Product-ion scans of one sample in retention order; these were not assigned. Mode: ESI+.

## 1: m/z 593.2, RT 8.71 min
593.3: 100; 533.3: 10; 534.3: 7; 460.2: 4; 535.3: 4; 565.3: 4; 505.2: 4; 473.2: 3;
447.2: 3; 593.4: 3; 492.2: 3; 491.3: 3; 560.3: 2; 590.4: 2; 461.2: 2; 496.4: 2;
593.4: 2; 226.9: 2

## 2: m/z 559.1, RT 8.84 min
301.2: 100; 302.2: 27; 559.1: 17; 300.2: 4; 303.2: 4; 87.8: 4; 559.4: 4; 272.4: 3;
437.7: 3; 372.1: 3; 413.3: 3; 556.4: 3; 129.1: 3; 301.6: 3

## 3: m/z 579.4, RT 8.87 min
301.2: 100; 579.4: 97; 302.2: 24; 91.7: 6; 340.1: 6; 150.6: 5; 277.5: 5; 577.3: 5;
343.0: 5; 413.6: 5; 498.4: 5; 353.7: 5; 566.6: 5; 195.4: 5; 464.9: 5; 377.8: 4;
576.3: 4; 210.1: 4

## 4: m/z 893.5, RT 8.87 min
539.2: 100; 893.6: 45; 540.2: 38; 889.6: 9; 301.2: 9; 614.3: 7; 538.2: 7; 541.2: 6;
561.2: 6; 615.3: 6; 851.6: 6; 853.7: 6; 572.3: 5; 610.4: 5; 399.1: 5; 638.2: 5;
591.5: 5; 637.2: 5

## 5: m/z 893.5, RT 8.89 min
539.2: 100; 893.6: 45; 540.2: 45; 301.2: 15; 615.3: 13; 541.2: 10; 571.3: 9; 510.4: 8;
539.1: 8; 74.5: 8; 616.3: 7; 715.4: 7; 611.3: 7; 334.4: 6; 893.7: 6; 540.2: 6;
470.6: 6; 705.5: 6

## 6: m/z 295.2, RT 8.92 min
257.2: 100; 159.0: 24; 239.2: 23; 293.2: 20; 221.2: 11; 68.5: 11; 195.2: 10; 263.1: 10;
221.1: 10; 235.1: 9; 97.1: 9; 97.3: 9; 100.1: 9; 141.0: 9; 143.1: 9; 61.5: 8;
135.1: 8; 47.2: 8

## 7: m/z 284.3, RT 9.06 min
284.3: 100; 259.7: 10; 284.3: 10; 247.3: 10; 181.2: 10; 102.3: 9; 243.9: 8; 160.9: 8;
243.2: 8; 73.7: 7; 228.7: 7; 269.3: 5

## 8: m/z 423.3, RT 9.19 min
423.3: 100; 288.9: 20; 313.2: 18; 331.2: 15; 227.0: 13; 220.9: 10; 295.2: 9; 381.2: 9;
350.9: 8; 381.3: 8; 423.2: 8; 423.3: 8; 216.2: 8; 336.2: 8; 362.9: 8; 101.0: 8;
161.1: 8; 302.2: 8

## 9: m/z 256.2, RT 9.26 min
256.3: 100; 226.7: 2; 181.2: 2; 253.0: 2; 88.1: 2; 89.3: 2; 234.3: 2; 61.2: 2;
255.9: 2; 247.1: 2; 116.1: 2; 203.5: 2; 205.1: 2; 256.2: 2; 179.0: 2; 217.1: 2;
245.8: 2; 195.2: 2

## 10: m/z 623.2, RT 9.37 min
623.3: 100; 535.3: 7; 263.1: 7; 623.2: 7; 235.1: 6; 574.2: 6; 573.2: 5; 503.2: 5;
545.2: 5; 397.2: 5; 621.0: 5; 135.0: 5; 475.2: 5; 352.9: 5; 299.6: 5; 458.0: 5;
210.1: 4; 592.3: 4

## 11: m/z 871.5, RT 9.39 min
871.6: 100; 593.3: 39; 533.3: 22; 592.3: 18; 594.3: 16; 595.3: 6; 534.3: 4; 535.3: 4;
595.3: 2; 227.0: 2; 466.5: 2; 561.2: 2; 871.2: 2; 801.3: 2; 491.2: 2; 519.2: 2;
871.3: 2; 593.1: 2

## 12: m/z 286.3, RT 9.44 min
286.3: 100; 284.3: 18; 121.3: 5; 185.3: 4; 75.0: 4; 132.7: 4; 238.0: 4; 268.3: 4;
261.9: 4; 286.2: 4; 109.9: 4; 206.1: 4; 221.0: 4; 115.1: 4; 209.2: 3; 226.7: 3;
232.1: 3; 220.9: 3

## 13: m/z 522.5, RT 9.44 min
522.6: 100; 520.5: 10; 465.8: 8; 306.9: 7; 286.8: 7; 396.3: 7; 388.8: 7; 238.3: 7;
507.3: 6; 339.9: 6; 369.2: 6; 465.9: 6; 514.2: 6; 228.1: 6; 260.1: 6; 465.2: 5;
184.9: 5; 522.4: 5

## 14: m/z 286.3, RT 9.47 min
286.3: 100; 284.3: 13; 284.3: 10; 237.2: 4; 133.0: 4; 155.2: 4; 231.0: 4; 125.0: 4;
209.5: 4; 276.6: 4; 131.1: 4; 199.7: 4; 239.0: 4; 262.1: 4; 286.4: 4; 268.3: 4;
113.1: 4; 245.5: 4

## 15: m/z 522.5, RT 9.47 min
522.6: 100; 211.1: 12; 183.2: 11; 340.3: 11; 184.9: 10; 320.9: 10; 297.2: 10; 270.1: 10;
475.7: 10; 360.8: 9; 414.3: 9; 351.7: 9; 460.6: 8; 270.3: 8; 271.3: 8; 280.3: 8;
474.8: 8; 276.1: 8

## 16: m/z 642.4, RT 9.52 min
642.4: 100; 227.0: 16; 639.9: 10; 640.4: 8; 159.0: 8; 421.2: 6; 438.2: 6; 340.4: 5;
505.3: 5; 625.8: 5; 606.5: 5; 315.2: 5; 572.8: 5; 594.8: 5; 371.2: 5; 599.4: 5;
639.2: 5; 196.8: 5

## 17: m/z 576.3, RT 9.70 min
576.4: 100; 306.9: 14; 441.3: 14; 574.4: 12; 573.9: 9; 193.1: 9; 576.7: 9; 232.1: 9;
159.0: 8; 572.3: 8; 247.1: 8; 273.9: 8; 300.8: 8; 353.1: 8; 329.2: 7; 573.4: 7;
576.5: 7; 444.9: 7

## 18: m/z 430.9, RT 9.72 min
227.0: 100; 159.0: 16; 294.9: 15; 429.3: 11; 431.3: 11; 229.0: 10; 201.2: 8; 228.0: 8;
178.9: 7; 160.0: 7; 386.4: 7; 146.1: 7; 428.3: 6; 141.1: 6; 214.1: 6; 335.2: 6;
95.1: 6; 246.1: 6

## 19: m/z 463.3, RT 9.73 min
463.3: 100; 242.3: 52; 463.1: 36; 232.9: 32; 353.3: 32; 349.3: 32; 222.1: 31; 435.3: 31;
214.3: 31; 242.2: 30; 215.2: 29; 300.8: 28; 346.8: 28; 349.2: 28; 239.5: 27; 235.2: 26;
423.3: 26; 184.9: 25

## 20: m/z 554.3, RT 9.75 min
554.4: 100; 551.9: 5; 417.2: 5; 554.6: 4; 551.6: 4; 225.0: 3; 551.4: 3; 554.6: 3;
554.7: 3; 437.3: 3; 383.5: 3; 425.3: 3; 330.3: 3; 285.8: 3; 315.7: 3; 418.2: 3;
489.3: 3; 551.8: 3

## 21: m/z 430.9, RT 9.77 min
227.0: 100; 159.0: 23; 311.3: 12; 294.9: 9; 428.3: 8; 430.8: 7; 68.7: 6; 429.3: 6;
163.0: 5; 225.3: 5; 350.3: 5; 401.1: 5; 320.9: 5; 385.8: 5; 278.6: 5; 395.8: 5;
156.3: 5; 174.6: 5

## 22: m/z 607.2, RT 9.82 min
607.3: 100; 547.3: 52; 336.9: 19; 447.2: 18; 548.3: 16; 549.3: 15; 579.3: 13; 576.4: 13;
433.2: 12; 607.4: 12; 460.2: 11; 606.9: 11; 431.2: 11; 488.2: 10; 487.3: 10; 603.4: 10;
575.9: 10; 250.0: 9

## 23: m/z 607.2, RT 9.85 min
607.3: 100; 227.0: 7; 472.9: 7; 548.3: 6; 605.4: 6; 336.9: 6; 576.9: 5; 159.0: 5;
547.3: 5; 583.9: 4; 604.4: 4; 461.2: 4; 381.3: 4; 123.1: 3; 535.0: 3; 74.4: 3;
435.3: 3; 515.9: 3

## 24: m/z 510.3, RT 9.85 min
510.3: 100; 508.6: 56; 510.6: 23; 306.9: 18; 288.9: 11; 479.2: 11; 486.8: 11; 466.8: 10;
507.9: 10; 280.3: 10; 335.1: 10; 253.0: 10; 319.8: 10; 85.7: 10; 284.3: 10; 494.8: 9;
260.9: 9; 450.3: 9

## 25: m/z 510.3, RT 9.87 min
510.3: 100; 508.6: 23; 227.0: 7; 507.9: 6; 442.9: 5; 376.9: 5; 510.6: 5; 510.6: 5;
508.4: 4; 242.9: 4; 306.9: 4; 453.8: 3; 499.4: 3; 496.8: 3; 207.1: 3; 335.2: 3;
235.1: 3; 507.4: 3

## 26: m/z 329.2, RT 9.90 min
329.2: 100; 286.3: 12; 285.3: 7; 327.3: 5; 267.3: 5; 245.9: 4; 184.4: 3; 219.0: 3;
203.6: 3; 229.0: 3; 271.1: 3; 308.9: 3; 95.1: 3; 199.2: 3; 309.2: 3; 211.2: 3;
287.3: 3; 326.4: 3

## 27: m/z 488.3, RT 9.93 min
488.3: 100; 232.1: 11; 276.2: 10; 331.3: 9; 313.3: 9; 218.9: 8; 378.8: 8; 485.9: 8;
469.3: 8; 211.3: 8; 485.3: 8; 59.1: 8; 454.8: 8; 72.2: 7; 188.1: 7; 222.0: 7;
486.3: 6

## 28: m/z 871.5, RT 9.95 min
871.6: 100; 593.3: 31; 592.3: 20; 533.3: 14; 594.3: 13; 534.3: 5; 595.3: 3; 459.2: 2;
593.0: 1; 430.9: 1; 561.3: 1; 634.9: 1; 596.3: 1; 506.2: 1; 535.3: 1; 519.2: 1;
868.6: 1; 531.2: 1

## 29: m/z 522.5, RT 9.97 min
522.6: 100; 488.3: 6; 520.6: 5; 270.3: 4; 453.3: 4; 522.4: 4; 489.3: 4; 522.5: 3;
519.4: 3; 184.9: 3; 488.8: 3; 320.9: 3; 517.4: 2; 245.1: 2; 308.9: 2; 395.7: 2;
522.4: 2; 238.1: 2

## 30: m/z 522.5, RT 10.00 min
522.6: 100; 520.6: 10; 320.9: 6; 325.6: 3; 184.9: 3; 270.3: 3; 288.9: 2; 520.5: 2;
444.2: 2; 519.6: 2; 264.1: 2; 349.2: 2; 309.3: 2; 381.3: 2; 211.2: 2; 276.2: 2;
310.7: 2; 330.9: 2

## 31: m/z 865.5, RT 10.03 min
593.3: 100; 533.3: 62; 592.3: 39; 865.6: 38; 430.9: 11; 480.6: 10; 575.3: 9; 225.2: 8;
397.2: 8; 514.5: 8; 227.0: 8; 531.2: 7; 797.5: 7; 443.7: 7; 846.6: 7; 252.9: 7;
253.6: 7; 177.1: 7

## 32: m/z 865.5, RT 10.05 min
593.3: 100; 533.3: 49; 865.6: 47; 592.3: 34; 227.0: 12; 568.5: 9; 534.3: 9; 388.2: 8;
430.9: 7; 564.3: 7; 174.9: 6; 343.5: 6; 283.8: 6; 801.0: 6; 533.3: 6; 702.9: 6;
592.8: 6; 174.2: 6

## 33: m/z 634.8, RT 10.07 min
362.9: 100; 227.0: 94; 430.9: 71; 159.0: 28; 363.9: 22; 498.9: 16; 499.9: 16; 631.4: 15;
294.9: 14; 566.9: 11; 582.9: 10; 569.4: 10; 465.2: 10; 227.9: 10; 597.9: 10; 634.4: 10;
234.2: 9; 632.4: 9

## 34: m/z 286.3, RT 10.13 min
286.3: 100; 284.3: 13; 220.9: 12; 254.7: 9; 213.2: 8; 258.5: 8; 271.2: 8; 134.1: 7;
135.1: 7; 157.9: 7; 243.9: 7; 111.1: 6; 72.9: 6; 243.2: 6; 269.3: 6; 218.9: 6

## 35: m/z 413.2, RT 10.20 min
413.3: 100; 301.1: 17; 411.5: 15; 410.5: 10; 133.3: 9; 154.2: 9; 413.4: 9; 393.4: 8;
149.1: 8; 323.9: 8; 250.7: 7; 269.2: 7; 302.1: 7; 271.2: 7; 142.9: 6; 379.3: 6;
371.2: 6

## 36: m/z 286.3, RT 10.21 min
286.3: 100; 284.3: 14; 284.3: 13; 286.1: 9; 140.1: 8; 220.9: 8

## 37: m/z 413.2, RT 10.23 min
413.3: 100; 413.4: 23; 109.1: 21; 410.5: 20; 413.3: 14; 411.3: 13; 393.4: 10; 411.5: 9;
411.4: 8; 301.1: 7; 395.4: 7; 220.9: 6; 301.1: 6; 157.1: 6; 366.9: 6; 278.9: 6;
242.9: 5; 105.1: 5

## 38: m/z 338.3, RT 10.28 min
338.3: 100; 321.3: 20; 303.3: 12; 304.3: 6; 137.1: 5; 135.1: 5; 226.2: 5; 109.1: 4;
128.1: 4; 268.3: 4; 336.2: 4; 254.2: 4; 207.2: 3; 333.8: 3; 181.2: 3; 125.1: 3;
177.2: 3; 56.1: 3

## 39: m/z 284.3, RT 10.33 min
284.3: 100; 266.3: 1; 284.1: 1; 284.2: 1; 282.3: 1

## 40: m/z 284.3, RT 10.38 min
284.3: 100; 92.1: 8; 266.3: 7; 49.4: 7; 84.1: 7; 157.9: 6; 268.6: 6; 264.0: 6;
268.3: 6

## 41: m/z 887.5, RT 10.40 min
887.6: 100; 609.3: 47; 227.0: 37; 610.3: 31; 539.2: 22; 591.3: 22; 466.5: 15; 531.2: 13;
592.3: 12; 536.2: 12; 550.2: 11; 608.3: 11; 776.2: 10; 532.2: 9; 559.2: 9; 702.9: 9;
159.0: 8; 548.2: 8

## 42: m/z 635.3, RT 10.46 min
635.3: 100; 561.3: 37; 562.3: 15; 563.3: 12; 461.2: 7; 227.0: 7; 564.3: 6; 430.9: 6;
535.3: 5; 533.3: 5; 362.9: 5; 460.2: 4; 608.3: 4; 589.3: 3; 459.2: 3; 607.3: 3;
534.3: 2; 635.4: 2

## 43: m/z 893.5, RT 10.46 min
539.2: 100; 893.6: 35; 540.2: 31; 657.3: 27; 227.0: 20; 615.3: 20; 159.0: 19; 570.3: 16;
611.3: 11; 889.6: 11; 541.2: 11; 284.8: 10; 339.5: 10; 301.2: 9; 838.3: 9; 346.2: 9;
552.2: 8; 667.1: 8

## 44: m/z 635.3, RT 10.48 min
635.3: 100; 561.3: 25; 563.3: 12; 562.3: 11; 430.9: 8; 362.9: 7; 447.2: 6; 461.2: 6;
564.3: 6; 227.0: 5; 607.3: 5; 159.0: 5; 533.3: 4; 534.3: 4; 517.2: 3; 535.3: 3;
633.7: 3; 473.2: 2

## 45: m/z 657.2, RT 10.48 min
657.3: 100; 226.9: 11; 539.2: 9; 252.9: 8; 159.0: 7; 430.9: 7; 521.4: 7; 592.5: 6;
184.9: 6; 264.1: 6; 278.1: 6; 586.3: 6; 298.9: 6; 540.2: 6; 253.9: 5; 456.8: 5;
215.4: 5; 232.8: 5

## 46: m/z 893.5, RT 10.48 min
539.2: 100; 540.2: 74; 893.6: 66; 227.0: 29; 890.6: 20; 889.6: 18; 541.2: 12; 795.8: 11;
133.0: 11; 822.3: 11; 659.4: 11; 754.7: 10; 634.9: 10; 657.3: 10; 288.9: 9; 615.3: 9;
159.0: 9; 541.2: 9

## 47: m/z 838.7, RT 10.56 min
227.0: 100; 430.9: 59; 566.9: 56; 702.9: 54; 634.9: 38; 498.9: 32; 362.9: 27; 294.9: 17;
635.9: 16; 363.9: 16; 703.9: 15; 770.8: 15; 568.9: 14; 374.3: 13; 425.1: 12; 619.5: 12;
656.2: 12; 838.6: 11

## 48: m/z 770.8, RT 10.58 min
227.0: 100; 430.9: 81; 566.9: 78; 498.9: 61; 362.9: 40; 634.9: 32; 702.9: 27; 227.9: 18;
499.9: 18; 770.9: 18; 159.0: 14; 499.0: 13; 637.8: 12; 431.9: 12; 704.9: 11; 771.0: 11;
442.3: 11; 431.2: 11

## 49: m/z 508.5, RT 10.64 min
508.6: 100; 306.9: 21; 227.0: 10; 186.9: 9; 371.2: 8; 369.9: 8; 471.9: 8; 381.5: 8;
265.8: 7; 203.0: 7; 256.3: 7; 162.9: 7; 222.2: 7; 288.8: 6; 238.9: 6; 179.4: 6;
347.2: 6; 277.1: 6

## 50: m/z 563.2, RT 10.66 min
563.3: 100; 362.9: 40; 227.0: 20; 159.0: 16; 294.9: 15; 535.3: 14; 430.9: 12; 447.2: 12;
561.4: 10; 221.9: 9; 334.7: 9; 536.3: 9; 537.3: 8; 560.5: 8; 135.1: 8; 489.3: 7;
201.1: 7; 352.8: 7

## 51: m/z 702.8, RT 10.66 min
227.0: 100; 430.9: 67; 159.0: 56; 362.9: 29; 498.9: 28; 431.9: 22; 569.4: 18; 294.9: 15;
402.0: 13; 566.9: 12; 432.9: 12; 599.5: 12; 227.0: 12; 321.2: 11; 638.5: 11; 240.9: 10;
422.8: 10; 382.7: 10

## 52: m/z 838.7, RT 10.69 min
227.0: 100; 159.0: 28; 362.9: 28; 466.5: 28; 702.9: 26; 430.9: 24; 566.9: 16; 495.6: 12;
396.3: 11; 110.1: 10; 468.5: 10; 498.9: 9; 567.9: 9; 291.1: 8; 770.9: 8; 94.6: 8;
442.3: 8; 77.4: 8

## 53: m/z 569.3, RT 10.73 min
569.4: 100; 227.0: 26; 430.9: 16; 362.9: 14; 294.9: 8; 569.3: 7; 228.0: 5; 101.9: 5;
230.9: 5; 334.2: 5; 143.0: 4; 565.6: 4; 282.3: 4; 567.4: 4; 364.9: 4; 310.3: 4;
159.0: 4; 494.5: 4

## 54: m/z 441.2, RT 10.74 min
441.3: 100; 438.5: 15; 306.9: 13; 439.5: 13; 308.9: 13; 439.3: 12; 371.2: 10; 441.5: 8;
285.8: 7; 355.2: 7; 371.2: 7; 227.0: 6; 330.1: 6; 349.1: 6; 438.3: 6; 438.9: 6;
403.0: 6; 355.2: 6

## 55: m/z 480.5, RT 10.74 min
480.5: 100; 441.3: 34; 443.3: 8; 177.2: 6; 456.7: 6; 159.0: 5; 277.3: 5; 452.0: 5;
305.2: 5; 197.2: 5; 242.3: 5; 264.9: 5; 364.9: 4; 288.9: 4; 314.1: 4; 315.2: 4;
371.2: 4; 256.3: 4

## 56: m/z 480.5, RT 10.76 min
480.6: 100; 441.3: 13; 362.9: 4; 475.3: 3; 227.0: 3; 430.9: 3; 396.4: 2; 456.8: 2;
282.6: 2; 443.3: 2; 350.2: 2; 480.2: 2; 172.1: 2; 220.2: 2; 263.8: 2; 300.7: 2;
242.9: 2; 407.3: 2

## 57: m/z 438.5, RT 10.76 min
438.5: 100; 394.7: 19; 91.0: 16; 436.5: 15; 242.3: 15; 438.3: 15; 214.3: 14; 206.1: 13;
372.9: 13; 275.2: 13; 348.0: 13; 185.9: 13; 173.0: 12; 412.7: 12; 264.2: 12; 189.0: 11;
321.9: 10; 436.4: 10

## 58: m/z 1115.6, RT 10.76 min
569.4: 100; 570.4: 41; 227.0: 25; 566.9: 20; 430.9: 18; 571.4: 12; 362.9: 12; 1115.8: 9;
498.9: 7; 294.9: 7; 987.3: 7; 367.2: 6; 569.3: 6; 457.3: 6; 569.2: 6; 432.9: 6;
459.3: 5; 499.9: 5

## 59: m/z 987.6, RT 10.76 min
441.3: 100; 569.4: 51; 227.0: 38; 442.3: 35; 570.4: 24; 362.9: 13; 443.3: 12; 987.7: 11;
983.5: 11; 420.9: 10; 441.4: 10; 719.9: 10; 984.5: 9; 438.5: 9; 850.4: 9; 444.8: 8;
648.8: 8; 159.0: 8

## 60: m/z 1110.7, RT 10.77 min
569.4: 100; 570.4: 18; 362.9: 16; 159.0: 13; 571.4: 13; 430.9: 12; 563.3: 10; 227.0: 10;
566.9: 9; 457.3: 9; 939.6: 8; 838.8: 8; 402.0: 8; 564.3: 7; 375.4: 7; 788.8: 7;
539.2: 7; 422.5: 7

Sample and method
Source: Cyanobacteria
MS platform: maXis
Preparation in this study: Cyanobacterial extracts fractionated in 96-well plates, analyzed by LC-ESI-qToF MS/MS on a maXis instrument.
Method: LC-ESI-qToF MS/MS, maXis
Dataset: Cyanobacteria
